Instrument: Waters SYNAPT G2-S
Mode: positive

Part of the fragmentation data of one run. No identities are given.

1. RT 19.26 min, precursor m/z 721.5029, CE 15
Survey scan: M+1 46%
+++ >30% at m/z 110.071, 133.100, 221.127, 293.296, 339.329, 357.206, 381.042, 419.310, 478.719, 551.278, 582.613, 645.498, 686.747, 704.433.

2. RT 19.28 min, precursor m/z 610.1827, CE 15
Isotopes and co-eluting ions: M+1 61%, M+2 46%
+++ >30% at m/z 221.085, 266.999, 281.050, 355.069, 356.070, 357.067, 400.983.
++ 10-30% at m/z 147.066, 207.035, 222.084, 267.998, 282.053, 401.985, 415.036.

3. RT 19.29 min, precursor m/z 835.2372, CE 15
+++ >30% at m/z 221.085, 281.051, 282.051, 283.050, 355.070, 356.072, 357.068.
++ 10-30% at m/z 147.066, 207.032, 222.085, 267.000, 341.017, 343.018, 357.076.

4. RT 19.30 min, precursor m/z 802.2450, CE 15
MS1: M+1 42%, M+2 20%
+++ >30% at m/z 227.197, 370.317, 498.827, 507.409, 509.347, 518.276, 547.470, 574.413, 591.535, 612.770, 614.537, 634.449, 670.797, 684.188.

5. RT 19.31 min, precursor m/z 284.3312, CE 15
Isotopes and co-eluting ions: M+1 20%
+++ >30% at m/z 178.967, 222.934, 250.968, 267.003, 284.329.
++ 10-30% at m/z 149.119, 173.098, 179.003, 181.104, 200.107, 206.995, 208.991, 240.231, 261.980.

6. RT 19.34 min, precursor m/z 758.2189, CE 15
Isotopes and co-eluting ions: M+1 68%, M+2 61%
+++ >30% at m/z 281.051, 341.018.
++ 10-30% at m/z 147.066, 207.033, 221.085, 267.000, 282.050, 283.049, 326.966, 342.017, 355.071, 415.035, 429.086, 503.106.

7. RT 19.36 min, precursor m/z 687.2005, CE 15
+++ >30% at m/z 147.066, 207.032, 209.031, 221.086, 223.079, 282.052, 283.051, 341.011, 341.018, 342.020, 343.015, 344.016, 357.067, 431.089.

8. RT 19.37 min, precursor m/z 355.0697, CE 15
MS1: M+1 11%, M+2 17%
+++ >30% at m/z 100.928, 250.966, 266.999, 324.983, 324.990.
++ 10-30% at m/z 175.061, 201.033, 251.970, 267.999, 268.997, 326.982, 339.189, 343.034, 355.066.

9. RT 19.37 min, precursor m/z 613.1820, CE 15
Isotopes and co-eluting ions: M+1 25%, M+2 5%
+++ >30% at m/z 223.081, 267.000, 268.002, 268.995, 355.069, 357.068, 358.067.
++ 10-30% at m/z 227.201, 269.995, 282.050, 282.056, 283.048, 400.983, 401.986.

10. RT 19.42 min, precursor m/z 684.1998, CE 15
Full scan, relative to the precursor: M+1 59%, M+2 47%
+++ >30% at m/z 207.032, 221.085, 341.018, 355.069, 429.087.
++ 10-30% at m/z 147.066, 266.998, 281.050, 324.986, 342.017, 343.016, 430.089, 684.200.
+ <10% at m/z 356.070.

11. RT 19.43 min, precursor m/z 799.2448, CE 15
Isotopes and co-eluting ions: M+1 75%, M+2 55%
+++ >30% at m/z 114.892, 184.070, 222.132, 341.016, 429.508, 530.270, 539.712, 709.971, 729.472, 771.810.
++ 10-30% at m/z 568.284, 644.229, 712.234, 795.854.

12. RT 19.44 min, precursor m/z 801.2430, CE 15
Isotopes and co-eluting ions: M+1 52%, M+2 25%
+++ >30% at m/z 184.075, 264.270, 267.271, 292.183, 297.175, 321.270, 356.782, 357.067, 490.554, 552.973, 663.450, 722.080, 752.605, 777.974.

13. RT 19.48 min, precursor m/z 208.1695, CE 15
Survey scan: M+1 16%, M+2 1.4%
+++ >30% at m/z 178.123, 192.135, 192.140, 193.145, 208.169.
++ 10-30% at m/z 162.092, 176.107.
+ <10% at m/z 148.076, 162.089, 165.115, 177.112, 177.118, 179.128, 194.147.

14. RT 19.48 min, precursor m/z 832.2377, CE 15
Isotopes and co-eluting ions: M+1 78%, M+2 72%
+++ >30% at m/z 221.085, 266.999, 281.050, 341.016, 355.069.
++ 10-30% at m/z 147.066, 207.032, 282.051, 326.966, 356.070, 357.066, 429.088, 832.232.
+ <10% at m/z 400.983.

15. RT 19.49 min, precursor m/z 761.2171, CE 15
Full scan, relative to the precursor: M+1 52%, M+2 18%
+++ >30% at m/z 221.085, 281.051, 282.052, 283.048, 341.019.
++ 10-30% at m/z 147.067, 223.080, 343.011, 357.067, 416.037, 429.089, 430.087, 431.086, 761.219.

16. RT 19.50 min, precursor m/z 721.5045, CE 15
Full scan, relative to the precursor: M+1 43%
+++ >30% at m/z 112.896, 129.081, 177.109, 279.011, 287.226, 290.767, 341.015, 420.669, 486.379, 546.576, 580.367, 582.734, 611.295, 644.490.

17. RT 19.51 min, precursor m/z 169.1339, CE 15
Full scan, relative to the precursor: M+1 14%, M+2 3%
+++ >30% at m/z 117.055, 139.055, 153.138, 155.088.

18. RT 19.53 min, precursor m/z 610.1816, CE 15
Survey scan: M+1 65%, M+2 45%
+++ >30% at m/z 221.085, 266.999, 281.050, 355.068, 356.069.
++ 10-30% at m/z 147.066, 267.999, 268.997, 282.052, 283.048, 356.077, 357.066, 400.982.
+ <10% at m/z 326.965.

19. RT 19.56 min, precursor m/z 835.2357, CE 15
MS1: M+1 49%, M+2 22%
+++ >30% at m/z 207.032, 221.084, 267.001, 281.049, 282.052, 283.049, 355.070, 356.070, 357.064, 357.075.
++ 10-30% at m/z 147.066, 148.066, 343.013, 835.240.

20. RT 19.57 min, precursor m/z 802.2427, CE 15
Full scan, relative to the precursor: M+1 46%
+++ >30% at m/z 139.125, 184.074, 233.109, 237.220, 248.192, 264.756, 334.689, 392.280, 406.253, 427.261, 633.444, 715.382, 771.749, 774.660.

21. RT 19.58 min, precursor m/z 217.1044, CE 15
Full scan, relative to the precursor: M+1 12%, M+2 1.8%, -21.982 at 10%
+++ >30% at m/z 107.062, 119.060, 120.081, 133.075, 148.098, 159.102, 171.136, 175.120, 190.087, 194.151, 201.039.
++ 10-30% at m/z 118.063, 188.129, 201.092.

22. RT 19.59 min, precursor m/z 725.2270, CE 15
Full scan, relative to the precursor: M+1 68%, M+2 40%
+++ >30% at m/z 221.088, 343.032, 430.095, 467.413, 479.308, 499.163, 506.097, 522.146, 523.455, 600.397, 644.496, 675.760, 685.423, 697.411.

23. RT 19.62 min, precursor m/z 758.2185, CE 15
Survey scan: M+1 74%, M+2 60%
+++ >30% at m/z 281.051, 341.017.
++ 10-30% at m/z 147.066, 207.031, 221.085, 266.997, 282.050, 283.049, 326.966, 342.018, 355.070, 415.035, 758.220.
+ <10% at m/z 416.036.

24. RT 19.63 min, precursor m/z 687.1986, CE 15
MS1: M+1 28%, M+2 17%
+++ >30% at m/z 147.065, 207.033, 223.081, 283.047, 342.016, 343.015, 343.022, 344.010, 355.073, 357.069, 429.086, 430.089.
++ 10-30% at m/z 148.066, 149.063.

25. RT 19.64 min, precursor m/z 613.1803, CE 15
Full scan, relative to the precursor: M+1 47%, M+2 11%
+++ >30% at m/z 147.067, 266.998, 267.994, 268.998, 281.048, 282.051, 283.042, 356.064, 357.070, 358.061, 358.069, 402.979.
++ 10-30% at m/z 223.083, 269.996.

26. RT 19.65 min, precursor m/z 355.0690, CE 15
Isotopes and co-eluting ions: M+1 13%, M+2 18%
+++ >30% at m/z 223.936, 224.936, 250.966, 250.972, 266.998, 324.992, 326.966, 340.190, 341.019.
++ 10-30% at m/z 267.993, 268.004, 285.012, 339.182, 355.070.

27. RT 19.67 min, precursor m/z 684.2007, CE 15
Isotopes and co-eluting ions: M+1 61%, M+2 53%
+++ >30% at m/z 207.032, 221.085, 341.017, 429.087.
++ 10-30% at m/z 147.067, 266.999, 281.051, 324.986, 342.017, 343.017, 355.069, 400.984, 430.086, 684.202.

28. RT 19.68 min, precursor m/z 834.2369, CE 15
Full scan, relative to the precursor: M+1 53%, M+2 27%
+++ >30% at m/z 147.067, 221.083, 281.050, 355.069, 356.068.
++ 10-30% at m/z 207.035, 267.000, 282.050, 283.047, 341.016, 357.063, 357.072, 416.034, 834.229.

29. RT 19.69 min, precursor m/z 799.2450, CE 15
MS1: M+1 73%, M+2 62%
+++ >30% at m/z 137.096, 155.088, 244.143, 283.261, 324.718, 348.284, 373.321, 418.377, 429.243, 563.204, 638.335, 725.388, 745.732, 771.622.

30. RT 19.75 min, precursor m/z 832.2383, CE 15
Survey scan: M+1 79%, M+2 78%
+++ >30% at m/z 221.085, 266.999, 281.051, 341.016, 355.069, 356.070.
++ 10-30% at m/z 147.066, 207.033, 282.052, 326.965, 357.071, 400.983, 415.036, 832.239.

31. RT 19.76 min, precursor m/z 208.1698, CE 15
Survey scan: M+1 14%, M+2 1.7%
+++ >30% at m/z 178.123, 192.138, 193.145, 208.170.
++ 10-30% at m/z 162.092, 176.108, 177.113.
+ <10% at m/z 137.083, 151.098, 154.066, 163.097, 165.113, 179.129, 194.146.

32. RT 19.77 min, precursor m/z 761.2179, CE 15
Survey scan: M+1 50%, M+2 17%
+++ >30% at m/z 147.067, 221.086, 281.051, 282.047, 282.052, 283.047, 328.961, 341.019, 342.018, 343.017.
++ 10-30% at m/z 222.086, 284.050, 344.012, 505.109.

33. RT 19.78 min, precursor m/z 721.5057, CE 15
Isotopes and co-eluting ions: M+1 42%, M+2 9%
+++ >30% at m/z 153.090, 268.833, 293.037, 309.184, 322.142, 346.199, 352.142, 432.700, 448.186, 457.279, 626.235, 662.158, 695.463, 716.180.

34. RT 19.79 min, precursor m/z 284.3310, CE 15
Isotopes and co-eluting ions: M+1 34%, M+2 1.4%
+++ >30% at m/z 284.329.
++ 10-30% at m/z 178.964, 242.144, 250.968.
+ <10% at m/z 162.938, 164.143, 179.963, 183.043, 251.967, 252.960, 266.211, 266.996, 267.005, 268.973.

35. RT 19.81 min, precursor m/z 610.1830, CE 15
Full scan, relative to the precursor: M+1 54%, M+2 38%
+++ >30% at m/z 221.085, 266.999, 281.051, 355.069.
++ 10-30% at m/z 147.067, 267.998, 356.069, 356.078, 357.066, 400.985.
+ <10% at m/z 268.996, 283.046, 326.965, 400.977.

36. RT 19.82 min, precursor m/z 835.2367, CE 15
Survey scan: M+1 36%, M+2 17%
+++ >30% at m/z 147.066, 221.085, 222.087, 266.997, 281.053, 282.056, 283.048, 355.064, 355.072, 356.071, 357.069, 358.067.
++ 10-30% at m/z 357.060, 835.242.

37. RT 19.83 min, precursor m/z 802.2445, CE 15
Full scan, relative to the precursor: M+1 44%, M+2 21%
+++ >30% at m/z 112.896, 287.117, 494.366, 745.840.
++ 10-30% at m/z 104.107, 139.115, 164.134, 324.811, 423.122, 429.087, 494.567, 506.313, 506.432, 666.411.

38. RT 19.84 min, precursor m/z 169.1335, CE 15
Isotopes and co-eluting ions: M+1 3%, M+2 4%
+++ >30% at m/z 126.078, 143.076, 145.046, 152.105, 155.086.

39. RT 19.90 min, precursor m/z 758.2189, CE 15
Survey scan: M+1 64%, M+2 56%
+++ >30% at m/z 281.051, 341.017.
++ 10-30% at m/z 147.066, 207.032, 221.084, 282.052, 283.049, 326.965, 355.068, 415.035, 429.088, 503.107.
+ <10% at m/z 282.047, 342.020.

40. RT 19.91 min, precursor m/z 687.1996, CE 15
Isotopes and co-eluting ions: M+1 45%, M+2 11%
+++ >30% at m/z 207.032, 266.998, 283.048, 341.017, 342.016, 343.015, 431.088.
++ 10-30% at m/z 147.066, 221.084, 222.084, 269.997, 342.024, 344.016, 356.072.

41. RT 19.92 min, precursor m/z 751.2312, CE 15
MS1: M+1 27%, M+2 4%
+++ >30% at m/z 112.896, 311.349, 363.825, 366.775, 387.167, 397.766, 494.434, 545.260, 693.558, 714.703, 726.503, 735.764, 737.199, 748.324.

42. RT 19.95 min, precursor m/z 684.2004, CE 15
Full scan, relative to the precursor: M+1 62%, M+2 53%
+++ >30% at m/z 207.033, 221.085, 341.017, 342.016, 355.069, 429.087.
++ 10-30% at m/z 147.066, 222.084, 266.998, 281.051, 324.987, 343.015, 430.088, 431.086.

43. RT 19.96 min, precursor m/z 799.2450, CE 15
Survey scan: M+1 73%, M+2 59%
+++ >30% at m/z 159.008, 176.879, 276.872, 416.140, 461.000, 483.801, 524.475, 557.262, 562.723, 573.795, 618.508, 717.670, 765.560, 788.316.

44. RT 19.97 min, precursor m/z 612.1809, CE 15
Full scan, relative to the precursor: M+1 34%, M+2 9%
+++ >30% at m/z 221.081, 267.000, 267.999, 268.994, 281.050, 283.045, 326.964, 355.070, 356.068, 357.069.
++ 10-30% at m/z 147.065, 282.050, 401.980, 612.178.

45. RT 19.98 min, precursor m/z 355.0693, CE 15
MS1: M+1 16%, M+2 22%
+++ >30% at m/z 250.970, 267.000, 324.989, 339.182, 341.014.
++ 10-30% at m/z 153.071, 215.159, 250.962, 277.987, 279.189, 325.006, 326.975, 341.024, 342.015.

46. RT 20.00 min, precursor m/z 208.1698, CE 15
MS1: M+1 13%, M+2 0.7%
+++ >30% at m/z 178.121, 192.136, 192.140, 193.145, 208.170.
++ 10-30% at m/z 162.093, 176.107, 177.116.
+ <10% at m/z 136.076, 148.074, 149.087, 163.101, 193.169, 194.149.

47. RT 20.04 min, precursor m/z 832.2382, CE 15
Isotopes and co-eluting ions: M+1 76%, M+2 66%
+++ >30% at m/z 221.083, 281.051, 355.070.
++ 10-30% at m/z 147.066, 207.032, 266.998, 282.054, 341.018, 356.070, 357.069, 400.981, 415.034, 429.088, 832.236.

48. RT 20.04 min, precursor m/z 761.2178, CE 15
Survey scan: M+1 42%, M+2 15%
+++ >30% at m/z 147.066, 207.033, 281.051, 282.052, 283.048, 343.013.
++ 10-30% at m/z 221.087, 223.081, 326.959, 341.018, 355.071, 417.032, 503.102, 505.102.

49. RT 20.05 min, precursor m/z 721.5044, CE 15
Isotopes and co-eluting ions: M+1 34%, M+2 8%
+++ >30% at m/z 201.074, 262.754, 303.922, 324.987, 343.079, 361.708, 391.248, 434.488, 496.395, 644.485, 671.440, 676.396, 707.402, 721.494.

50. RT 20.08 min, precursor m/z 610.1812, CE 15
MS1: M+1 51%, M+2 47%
+++ >30% at m/z 221.085, 266.998, 281.051, 355.069, 356.069.
++ 10-30% at m/z 147.066, 207.034, 222.084, 266.992, 267.998, 282.054, 357.062, 400.981, 401.985.

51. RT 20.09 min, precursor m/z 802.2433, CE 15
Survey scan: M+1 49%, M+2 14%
+++ >30% at m/z 112.897, 184.072, 246.781, 251.242, 519.440, 581.613, 628.542, 652.800, 658.845, 665.420, 693.532, 700.301, 772.062, 798.534.

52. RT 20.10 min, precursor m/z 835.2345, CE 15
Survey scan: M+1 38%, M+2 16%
+++ >30% at m/z 147.067, 207.033, 221.085, 281.051, 282.050, 283.046, 355.073, 356.070, 357.065.
++ 10-30% at m/z 222.084, 223.082, 267.998, 341.015, 835.235.

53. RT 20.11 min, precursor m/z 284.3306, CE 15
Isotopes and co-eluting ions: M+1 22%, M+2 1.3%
+++ >30% at m/z 284.329.
++ 10-30% at m/z 250.965, 252.965, 268.003.
+ <10% at m/z 165.953, 176.087, 180.959, 224.932, 225.004, 226.105, 242.929, 250.163, 250.981, 267.000.

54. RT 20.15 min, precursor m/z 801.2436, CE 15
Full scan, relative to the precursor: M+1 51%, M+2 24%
+++ >30% at m/z 155.126, 260.944, 296.196, 520.976, 602.986, 720.682, 773.649.
++ 10-30% at m/z 184.073, 615.897, 684.237, 701.182, 721.480, 728.354, 798.899.

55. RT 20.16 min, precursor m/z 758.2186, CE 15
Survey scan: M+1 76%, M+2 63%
+++ >30% at m/z 221.084, 281.050, 341.016, 355.070.
++ 10-30% at m/z 147.066, 207.031, 267.000, 282.051, 283.050, 326.965, 415.036, 429.088, 504.109.
+ <10% at m/z 342.020.

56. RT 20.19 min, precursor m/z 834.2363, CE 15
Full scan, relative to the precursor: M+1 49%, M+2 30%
+++ >30% at m/z 221.084, 266.998, 281.050, 355.069, 356.068, 357.067.
++ 10-30% at m/z 147.065, 222.085, 223.080, 282.050, 341.019, 342.017, 415.039, 834.233.

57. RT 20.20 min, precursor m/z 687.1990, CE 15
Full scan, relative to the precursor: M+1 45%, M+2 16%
+++ >30% at m/z 147.066, 207.033, 221.086, 266.999, 341.016, 342.023, 343.013, 357.067, 402.981, 429.088, 431.087, 432.085.
++ 10-30% at m/z 281.053, 356.070.

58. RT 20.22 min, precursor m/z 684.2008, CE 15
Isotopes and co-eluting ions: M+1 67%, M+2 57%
+++ >30% at m/z 221.085, 266.998, 341.017, 342.016, 429.087.
++ 10-30% at m/z 147.066, 149.045, 207.033, 281.050, 324.984, 343.012, 355.071, 430.087, 684.198.

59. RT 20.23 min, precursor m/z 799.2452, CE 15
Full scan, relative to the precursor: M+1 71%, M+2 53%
+++ >30% at m/z 137.107, 176.872, 225.871, 318.727, 447.753, 496.012, 609.238, 613.464, 613.594, 638.185, 647.651, 649.130, 764.390, 781.448.

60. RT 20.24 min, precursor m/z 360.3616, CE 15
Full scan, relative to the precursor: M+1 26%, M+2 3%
+++ >30% at m/z 268.297, 360.360.
++ 10-30% at m/z 130.171, 157.878, 268.302, 269.303.
+ <10% at m/z 132.106, 181.961, 240.263, 245.136, 257.867, 262.776, 301.105, 344.011.

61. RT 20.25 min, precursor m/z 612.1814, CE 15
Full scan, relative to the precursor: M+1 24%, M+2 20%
+++ >30% at m/z 147.067, 221.085, 222.085, 266.998, 267.998, 268.997, 281.050, 283.045, 355.072, 356.071, 357.064, 402.981.
++ 10-30% at m/z 282.050, 357.075.

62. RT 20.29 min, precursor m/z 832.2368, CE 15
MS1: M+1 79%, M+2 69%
+++ >30% at m/z 221.085, 281.051, 355.069, 356.067.
++ 10-30% at m/z 147.066, 207.032, 266.998, 282.054, 326.960, 341.013, 341.022, 342.016, 429.087, 832.242.

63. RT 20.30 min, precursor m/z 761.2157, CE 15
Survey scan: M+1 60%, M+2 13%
+++ >30% at m/z 281.051, 282.050, 283.048, 341.017, 343.017.
++ 10-30% at m/z 147.065, 207.033, 221.082, 267.001, 342.016, 356.067, 415.038, 505.107, 761.217.

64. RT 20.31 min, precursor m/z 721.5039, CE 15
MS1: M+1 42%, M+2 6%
+++ >30% at m/z 313.263, 314.250, 438.352, 676.341, 694.536, 721.503.
++ 10-30% at m/z 186.148, 196.128, 579.348, 600.188, 624.653, 627.467, 694.606, 715.360.

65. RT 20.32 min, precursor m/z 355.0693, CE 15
+++ >30% at m/z 214.006, 224.939, 246.185, 250.967, 251.977, 264.138, 269.782, 288.358, 327.999, 328.712, 339.182, 342.200.
++ 10-30% at m/z 213.010, 324.987.

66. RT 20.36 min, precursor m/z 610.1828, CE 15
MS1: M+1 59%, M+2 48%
+++ >30% at m/z 221.084, 266.999, 281.048, 355.068, 356.071.
++ 10-30% at m/z 147.066, 250.967, 267.999, 268.995, 269.001, 281.056, 357.068, 400.985, 401.986.

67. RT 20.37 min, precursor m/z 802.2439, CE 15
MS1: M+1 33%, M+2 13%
+++ >30% at m/z 133.906, 382.087, 563.995, 660.866, 665.425.
++ 10-30% at m/z 378.761, 381.805, 417.501, 446.285, 507.385, 582.680, 610.502, 666.424, 728.785.

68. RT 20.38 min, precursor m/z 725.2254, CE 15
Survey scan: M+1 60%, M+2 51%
+++ >30% at m/z 112.844, 112.898, 155.085, 323.940, 346.061, 385.904, 410.830, 415.040, 424.200, 448.365, 481.395, 539.136, 661.382, 709.497.

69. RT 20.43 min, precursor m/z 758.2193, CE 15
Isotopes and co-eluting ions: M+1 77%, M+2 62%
+++ >30% at m/z 221.085, 281.051, 341.017.
++ 10-30% at m/z 147.067, 207.034, 266.998, 282.054, 283.047, 326.964, 342.016, 355.070, 415.034, 429.085, 503.106.

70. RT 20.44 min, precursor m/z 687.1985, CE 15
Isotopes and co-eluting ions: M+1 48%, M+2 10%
+++ >30% at m/z 147.066, 209.030, 221.083, 266.998, 341.015, 341.021, 342.016, 343.012, 343.021, 431.084, 431.093.
++ 10-30% at m/z 356.067, 357.069, 429.091.

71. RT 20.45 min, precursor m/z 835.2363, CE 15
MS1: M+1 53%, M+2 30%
+++ >30% at m/z 147.066, 221.085, 223.078, 267.999, 281.051, 282.047, 282.052, 283.047, 341.017, 355.070, 356.070, 357.063, 431.085, 835.230.

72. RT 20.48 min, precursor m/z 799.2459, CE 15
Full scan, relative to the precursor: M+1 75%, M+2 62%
+++ >30% at m/z 116.997, 182.138, 225.278, 249.051, 263.175, 320.803, 490.040, 518.170, 522.383, 527.143, 554.528, 569.766, 758.306, 796.053.

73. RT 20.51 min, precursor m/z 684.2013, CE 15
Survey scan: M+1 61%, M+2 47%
+++ >30% at m/z 221.084, 341.017, 355.069, 429.088.
++ 10-30% at m/z 147.066, 207.033, 222.086, 267.000, 281.051, 324.986, 342.018, 343.015, 400.982, 430.087.

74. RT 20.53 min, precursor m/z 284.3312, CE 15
+++ >30% at m/z 284.331.
+ <10% at m/z 124.039, 157.091, 159.083, 178.967, 182.156, 206.992, 222.943, 241.121, 243.159, 247.006, 250.973, 267.001, 267.997.

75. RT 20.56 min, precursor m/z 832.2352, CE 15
+++ >30% at m/z 221.085, 281.050, 355.069, 356.069.
++ 10-30% at m/z 147.065, 207.032, 222.084, 266.999, 282.051, 283.049, 341.017, 357.066, 429.085, 832.243.

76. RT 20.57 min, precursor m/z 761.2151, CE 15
+++ >30% at m/z 147.066, 281.050, 282.052, 283.047, 341.018, 343.012, 430.085.
++ 10-30% at m/z 149.045, 209.029, 221.086, 417.032, 431.074, 431.093, 505.100.

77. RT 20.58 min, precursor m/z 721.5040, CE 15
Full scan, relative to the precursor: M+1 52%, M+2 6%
+++ >30% at m/z 135.995, 214.142, 228.208, 256.299, 262.170, 314.101, 322.255, 395.395, 627.456, 651.522, 702.493, 704.719, 707.454, 712.855.

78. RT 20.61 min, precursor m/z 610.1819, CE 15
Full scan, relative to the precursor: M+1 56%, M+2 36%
+++ >30% at m/z 221.085, 266.998, 281.050, 355.070, 356.070, 357.069, 400.985.
++ 10-30% at m/z 147.066, 268.001, 268.997, 282.052, 283.049, 326.970, 401.986.

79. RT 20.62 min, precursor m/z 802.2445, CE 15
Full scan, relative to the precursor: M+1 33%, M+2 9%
+++ >30% at m/z 301.204, 301.334, 355.069, 469.804, 494.979, 512.014, 536.396, 551.488, 564.446, 665.422, 730.681, 752.927, 777.666, 798.392.

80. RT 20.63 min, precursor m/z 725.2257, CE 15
+++ >30% at m/z 133.013, 135.119, 149.098, 170.801, 179.229, 204.889, 455.354, 492.401, 517.966, 628.451, 664.823, 693.521, 698.507, 707.460.

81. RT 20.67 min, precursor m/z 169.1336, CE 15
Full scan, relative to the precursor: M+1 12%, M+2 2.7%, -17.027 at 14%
+++ >30% at m/z 122.072, 127.053, 130.079, 136.113, 143.050, 143.087, 155.073, 169.134.

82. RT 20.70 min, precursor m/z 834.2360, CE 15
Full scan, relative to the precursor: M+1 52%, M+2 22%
+++ >30% at m/z 221.085, 266.998, 281.048, 281.055, 282.054, 283.049, 341.019, 355.064, 355.071, 356.074, 357.062.
++ 10-30% at m/z 342.018, 357.072, 834.236.

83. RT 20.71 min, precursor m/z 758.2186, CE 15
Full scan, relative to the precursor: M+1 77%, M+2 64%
+++ >30% at m/z 147.066, 221.085, 281.050, 341.017.
++ 10-30% at m/z 207.031, 282.047, 282.053, 283.046, 326.963, 355.069, 429.092, 503.105, 758.221.
+ <10% at m/z 416.035.

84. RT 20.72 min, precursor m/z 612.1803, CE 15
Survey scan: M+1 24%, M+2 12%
+++ >30% at m/z 147.064, 221.085, 265.018, 266.998, 268.001, 268.999, 281.053, 282.053, 283.050, 285.009, 355.067, 356.072, 357.066, 402.977.

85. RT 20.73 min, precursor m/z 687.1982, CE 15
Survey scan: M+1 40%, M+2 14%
+++ >30% at m/z 147.065, 207.031, 208.034, 209.029, 221.086, 268.997, 341.010, 341.020, 342.014, 343.016, 355.066, 357.068.
++ 10-30% at m/z 222.088, 432.083.

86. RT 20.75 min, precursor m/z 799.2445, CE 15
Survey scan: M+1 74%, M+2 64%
+++ >30% at m/z 133.085, 185.079, 218.894, 264.769, 384.385, 404.449, 437.282, 525.333, 538.118, 552.943, 572.936, 704.882, 726.219, 730.154.

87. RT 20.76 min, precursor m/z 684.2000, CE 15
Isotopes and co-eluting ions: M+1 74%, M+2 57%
+++ >30% at m/z 207.033, 221.084, 266.999, 341.017, 342.019, 355.071.
++ 10-30% at m/z 147.066, 281.051, 343.011, 400.982, 429.084, 429.092, 430.088, 431.082.

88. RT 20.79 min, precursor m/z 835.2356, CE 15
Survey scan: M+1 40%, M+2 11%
+++ >30% at m/z 147.065, 221.085, 238.912, 267.000, 281.053, 282.053, 283.048, 355.071, 357.067.
++ 10-30% at m/z 222.085, 355.064, 356.068, 358.067, 431.082.

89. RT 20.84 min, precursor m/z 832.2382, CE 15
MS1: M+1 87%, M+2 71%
+++ >30% at m/z 221.085, 281.051, 355.070.
++ 10-30% at m/z 147.066, 207.032, 266.999, 283.051, 341.017, 342.020, 356.069, 357.066, 415.033, 429.086.
+ <10% at m/z 282.052.

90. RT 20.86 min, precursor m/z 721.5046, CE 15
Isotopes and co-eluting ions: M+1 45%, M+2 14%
+++ >30% at m/z 155.087, 164.153, 188.106, 255.979, 256.230, 272.266, 296.837, 383.152, 426.069, 464.285, 523.477, 596.195, 682.337, 721.509.

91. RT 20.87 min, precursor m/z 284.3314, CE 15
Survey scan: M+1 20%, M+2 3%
+++ >30% at m/z 284.332.
++ 10-30% at m/z 171.097, 200.135, 223.110, 223.939, 230.083, 250.964, 252.974, 266.995, 272.184.
+ <10% at m/z 146.093, 157.088, 175.059, 206.998.
